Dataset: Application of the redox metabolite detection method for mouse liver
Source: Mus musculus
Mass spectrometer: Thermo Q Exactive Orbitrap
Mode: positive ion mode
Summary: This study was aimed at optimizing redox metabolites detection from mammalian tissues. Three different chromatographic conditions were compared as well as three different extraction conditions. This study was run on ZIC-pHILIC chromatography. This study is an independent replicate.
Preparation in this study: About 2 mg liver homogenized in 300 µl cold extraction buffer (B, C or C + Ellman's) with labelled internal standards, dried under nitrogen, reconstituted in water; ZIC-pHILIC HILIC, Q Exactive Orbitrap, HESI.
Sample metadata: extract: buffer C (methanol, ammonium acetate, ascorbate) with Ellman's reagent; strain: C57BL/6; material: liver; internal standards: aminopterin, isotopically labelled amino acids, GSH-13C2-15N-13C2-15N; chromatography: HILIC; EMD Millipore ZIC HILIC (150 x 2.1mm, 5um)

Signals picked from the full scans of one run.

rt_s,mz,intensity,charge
674,236.113,4.1e4,-
674,82.675,3.9e4,-
674,664.462,3.6e4,-
674,350.326,3.6e4,-
674,150.027,3.6e4,-
674,140.126,3.6e4,-
674,526.432,3.5e4,-
674,82.674,3.2e4,-
674,179.064,3.2e4,-
674,251.047,3.1e4,-
674,101.060,3.0e4,-
674,148.025,2.4e4,-
676,333.058,1.2e5,-
676,543.049,1.0e5,-
676,521.067,1.0e5,-
676,298.993,8.4e4,-
676,306.095,8.2e4,-
676,402.978,7.2e4,-
676,360.996,7.0e4,-
676,319.161,6.6e4,-
676,227.115,6.4e4,-
676,339.059,5.8e4,-
676,351.069,3.5e4,-
676,369.429,2.6e4,-
676,109.101,2.5e4,-
679,305.001,1.9e5,-
679,205.118,1.1e5,-
679,277.103,8.1e4,-
679,187.000,6.9e4,-
679,565.031,6.3e4,-
679,431.102,5.9e4,-
679,340.010,5.9e4,-
679,409.139,5.4e4,-
679,74.060,4.8e4,-
679,128.071,3.4e4,-
679,421.322,3.3e4,-
681,104.111,1.8e5,-
681,449.077,1.3e5,-
681,690.214,4.5e4,-
681,208.982,4.2e4,-
681,379.085,4.1e4,-
681,415.211,3.8e4,-
681,72.081,3.7e4,-
681,115.112,3.5e4,-
681,327.078,3.5e4,-
681,513.023,3.3e4,-
681,172.097,3.3e4,-
681,177.091,3.0e4,-
683,162.113,2.9e5,-
683,746.097,2.2e5,1
683,97.991,2.0e5,-
683,655.170,1.9e5,1
683,180.087,1.6e5,-
683,132.077,1.4e5,-
683,684.255,1.2e5,-
683,205.155,1.1e5,-
683,230.096,8.2e4,-
683,126.022,7.3e4,-
683,106.111,6.4e4,-
683,313.064,6.4e4,-
683,138.103,5.9e4,-
683,173.021,5.8e4,-
683,263.087,5.6e4,-
683,140.118,5.0e4,-
683,84.044,4.8e4,-
683,143.082,4.7e4,-
683,106.114,4.6e4,-
683,380.241,4.4e4,-
683,165.114,4.3e4,-
683,424.959,4.3e4,-
683,291.082,4.2e4,-
683,116.053,4.1e4,-
683,110.071,4.0e4,-
683,237.170,4.0e4,-
683,214.180,4.0e4,-
683,140.082,4.0e4,-
683,243.074,3.3e4,-
683,768.078,3.1e4,-
683,206.067,3.0e4,-
683,168.138,3.0e4,-
683,177.113,3.0e4,-
683,230.964,3.0e4,-
683,190.050,2.8e4,-
683,186.149,2.7e4,-
683,155.082,2.6e4,-
683,191.129,2.5e4,-
683,166.108,2.5e4,-
685,582.061,1.6e5,-
685,104.104,1.4e5,-
685,689.211,1.3e5,-
685,104.111,1.1e5,-
685,319.150,9.8e4,-
685,270.064,9.0e4,-
685,233.124,5.3e4,-
685,677.150,5.0e4,-
685,182.085,4.6e4,-
685,537.099,4.6e4,-
685,667.083,4.5e4,-
685,684.202,4.0e4,-
685,102.091,3.8e4,-
